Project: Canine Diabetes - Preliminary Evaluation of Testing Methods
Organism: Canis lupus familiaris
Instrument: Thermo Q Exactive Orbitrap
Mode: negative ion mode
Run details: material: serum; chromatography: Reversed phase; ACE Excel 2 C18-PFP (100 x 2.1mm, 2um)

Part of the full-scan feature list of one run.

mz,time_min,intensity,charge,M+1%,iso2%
197.963,8.91,9.2e4,-,-,-
361.223,8.93,2.2e5,1,20,-
163.040,8.94,1.7e5,-,-,-
227.054,8.94,8.9e4,-,-,-
88.988,8.96,4.0e5,-,-,-
189.113,8.98,1.0e5,1,12,-
146.966,8.98,7.7e4,-,-,-
543.281,9.00,1.4e5,1,28,8
231.124,9.00,8.0e4,-,-,-
229.017,9.01,1.3e5,1,12,-
119.947,9.03,1.2e5,-,-,-
93.007,9.03,9.0e4,-,-,-
249.061,9.03,8.5e4,-,-,-
92.928,9.04,7.3e4,-,-,-
283.155,9.05,4.6e5,1,16,2
239.165,9.05,7.5e4,1,15,-
376.039,9.05,9.7e4,1,16,68
176.072,9.06,1.7e5,1,13,-
157.087,9.06,8.9e4,1,11,-
242.943,9.07,5.9e5,-,-,-
199.097,9.07,1.2e5,1,12,-
413.254,9.07,1.2e5,1,24,-
170.944,9.07,8.9e4,-,-,-
304.914,9.08,1.5e5,-,-,-
310.931,9.08,1.3e5,-,-,-
145.087,9.08,2.3e5,1,8,-
334.133,9.10,1.3e5,1,16,-
196.991,9.13,1.6e5,-,-,-
149.024,9.13,7.0e4,-,-,-
234.096,9.14,1.4e5,1,21,-
98.024,9.14,7.9e4,-,-,-
299.065,9.15,1.1e5,1,14,-
88.004,9.15,7.6e4,-,-,-
92.025,9.16,2.0e5,-,-,-
607.166,9.16,1.0e5,1,35,-
212.002,9.16,2.3e5,1,11,5
333.155,9.16,1.5e5,1,18,-
164.035,9.17,4.5e5,1,9,-
181.054,9.17,3.3e5,1,8,5
541.265,9.17,1.3e5,1,33,-
241.108,9.18,1.5e5,1,13,-
319.130,9.19,1.6e5,1,18,-
248.112,9.19,7.8e4,1,26,-
313.081,9.19,1.9e5,1,18,-
79.956,9.19,9.5e4,-,-,-
160.842,9.20,5.5e5,1,3,-
164.836,9.20,1.7e5,-,-,-
658.327,9.20,1.3e5,1,36,13
200.129,9.21,1.9e5,1,13,-
96.960,9.21,3.0e5,-,-,-
369.991,9.21,2.8e5,1,16,6
418.138,9.21,1.4e5,1,27,-
159.103,9.21,1.2e5,-,-,-
262.015,9.21,1.1e5,1,20,-
437.979,9.21,8.1e4,1,19,-
503.057,9.21,2.4e5,1,26,14
243.124,9.21,1.9e5,1,14,-
325.011,9.21,1.2e5,1,12,-
297.992,9.22,3.7e5,1,13,36
481.075,9.22,1.4e5,1,23,15
277.067,9.22,9.6e4,-,-,-
376.008,9.22,1.8e5,-,-,-
271.050,9.22,1.7e5,-,-,-
645.159,9.22,1.4e5,1,38,42
79.956,9.22,1.3e5,-,-,-
850.223,9.22,8.9e4,1,42,18
677.170,9.22,6.8e4,1,43,-
347.124,9.23,9.8e4,1,26,-
467.089,9.23,8.0e4,1,22,-
340.041,9.23,7.7e4,-,-,-
272.054,9.24,6.0e5,1,13,-
92.007,9.24,2.4e5,-,-,-
334.024,9.24,1.3e5,1,15,-
262.027,9.24,1.2e5,1,7,36
512.268,9.24,5.8e5,1,31,-
514.284,9.25,4.2e5,1,31,8
88.988,9.27,1.9e5,-,-,-
145.087,9.28,4.4e5,1,7,-
216.005,9.28,9.9e4,1,13,-
541.265,9.28,9.9e4,1,33,8
92.025,9.29,2.0e5,-,-,-
232.995,9.30,4.5e5,1,10,8
660.342,9.32,1.4e5,1,39,12
177.059,9.32,1.3e5,1,12,-
407.208,9.32,1.3e5,1,26,-
126.995,9.32,7.1e4,-,-,-
259.119,9.33,1.0e5,1,14,-
530.279,9.33,1.3e5,1,27,13
248.989,9.35,3.4e5,1,9,8
279.033,9.35,7.6e4,1,20,-
89.043,9.35,2.6e5,1,4,5
348.043,9.35,1.9e5,1,14,-
276.044,9.35,1.3e5,1,10,38
354.060,9.35,9.3e4,1,16,-
84.045,9.35,7.8e4,-,-,-
254.062,9.35,7.0e4,-,-,-
93.007,9.36,1.1e5,-,-,-
88.988,9.36,1.5e5,-,-,-
243.124,9.36,1.3e5,1,16,-
158.979,9.37,2.0e5,-,-,-
